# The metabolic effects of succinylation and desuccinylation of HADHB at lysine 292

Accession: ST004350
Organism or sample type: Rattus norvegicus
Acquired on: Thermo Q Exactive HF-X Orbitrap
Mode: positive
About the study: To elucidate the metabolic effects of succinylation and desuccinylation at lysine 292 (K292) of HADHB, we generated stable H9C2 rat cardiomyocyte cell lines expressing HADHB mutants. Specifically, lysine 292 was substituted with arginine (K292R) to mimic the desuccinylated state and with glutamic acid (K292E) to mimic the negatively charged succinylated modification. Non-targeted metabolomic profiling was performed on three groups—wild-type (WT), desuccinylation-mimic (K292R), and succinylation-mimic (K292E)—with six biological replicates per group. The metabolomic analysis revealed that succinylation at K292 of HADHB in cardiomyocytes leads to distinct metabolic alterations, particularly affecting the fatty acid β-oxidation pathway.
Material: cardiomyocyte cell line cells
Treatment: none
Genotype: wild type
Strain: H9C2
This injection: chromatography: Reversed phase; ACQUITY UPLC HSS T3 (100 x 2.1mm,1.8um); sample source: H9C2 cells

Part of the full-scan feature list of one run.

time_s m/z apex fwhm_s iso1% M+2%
456 570.4590 2.5e6 6 36 6
456 759.5669 1.4e6 13 - -
456 547.3593 8.7e5 7 34 -
456 438.3774 1.3e6 12 29 -
457 531.3853 1.7e6 6 31 -
458 124.0868 4.6e6 6 - -
459 482.4030 8.6e6 6 28 6
459 749.5207 3.5e6 11 44 -
459 503.3350 2.2e6 6 26 -
459 510.4343 9.7e5 5 31 -
459 399.3082 1.8e6 5 27 -
459 394.3520 1.1e6 8 22 -
461 445.4072 3.0e6 19 31 -
461 443.3355 1.3e6 12 28 -
462 355.2821 2.2e6 5 19 -
462 333.2994 1.3e6 5 22 -
462 350.3275 1.0e6 5 - -
462 401.2823 1.2e6 4 17 -
465 124.0868 6.8e6 3 7 -
465 962.7351 8.2e5 10 50 17
466 848.6284 1.1e6 5 52 19
468 761.5849 3.7e6 37 - -
468 804.6055 2.0e6 5 44 -
468 809.5703 9.9e5 4 - -
468 825.5301 7.7e5 5 39 19
469 765.5330 1.1e6 5 - -
469 721.5017 7.5e5 5 74 -
469 716.5504 1.8e6 6 39 -
470 786.6048 2.8e6 8 - -
470 918.7050 1.6e6 9 51 -
470 672.5242 1.0e6 5 34 9
471 628.4999 9.3e5 7 36 -
472 584.4753 1.2e6 7 42 -
472 83.0609 2.4e6 2 - -
473 540.4478 4.1e6 4 29 -
473 874.6771 2.2e6 6 - -
473 875.6910 1.1e6 6 31 7
473 589.4291 9.4e5 7 - -
475 879.6408 4.0e6 7 52 15
475 561.3759 1.8e6 5 33 13
475 923.6577 1.2e6 11 46 18
475 895.6086 1.1e6 9 50 31
475 457.3482 9.2e5 5 28 -
476 487.3599 2.3e6 6 26 5
477 907.6703 1.3e6 17 57 17
478 501.3764 2.8e6 7 29 7
478 496.4196 9.6e5 5 33 8
479 413.3247 1.7e6 6 26 5
481 124.0868 8.0e6 3 6 -
484 786.6014 2.5e6 18 - -
484 862.6402 1.2e6 5 48 15
484 759.5677 1.2e6 8 - -
484 902.7154 9.9e5 12 48 15
484 851.5819 9.1e5 12 - -
485 818.6243 1.6e6 5 47 18
485 85.0765 1.1e6 40 - -
485 823.5742 1.0e6 5 49 9
485 830.6596 2.5e6 10 48 13
485 774.5984 1.2e6 6 40 -
486 835.6157 3.0e6 14 59 17
486 779.5471 8.5e5 5 - -
492 369.3523 3.4e6 3 - -
492 140.0818 3.1e6 3 - -
492 113.0711 2.8e6 3 - -
492 130.0499 2.5e6 3 - -
492 83.0609 2.0e6 9 - -
492 85.0402 1.9e6 3 - -
492 123.0793 1.6e6 4 - -
492 125.0838 1.4e6 3 - -
492 100.0635 1.3e6 3 - -
492 112.0506 1.3e6 3 - -
492 114.0664 1.1e6 3 - -
492 150.1027 1.1e6 3 - -
492 88.0762 8.6e5 3 - -
494 603.4465 1.7e6 8 35 9
496 100.0634 9.3e6 5 5 -
496 113.0710 8.3e6 3 - -
496 140.0818 7.0e6 3 - -
496 85.0401 6.9e6 5 - -
496 81.0451 4.4e6 5 - -
496 123.0800 4.3e6 7 - -
496 130.0498 3.9e6 4 - -
496 369.3526 2.5e6 3 - -
496 112.0506 2.5e6 4 - -
496 163.0980 2.1e6 3 - -
496 125.0837 2.1e6 3 - -
496 150.1026 1.6e6 3 6 -
496 114.0663 1.5e6 3 - -
496 88.0761 1.5e6 3 - -
496 85.0765 1.4e6 9 - -
496 84.0814 1.2e6 3 - -
496 84.0641 1.2e6 3 - -
496 179.0927 1.1e6 5 - -
496 167.0923 1.0e6 6 - -
496 149.0823 9.8e5 7 - -
496 181.1086 7.6e5 4 - -
498 791.5795 3.5e6 7 - -
499 708.5140 8.8e5 10 57 15
500 786.6191 2.4e6 12 48 -
500 792.5852 2.0e6 22 - -
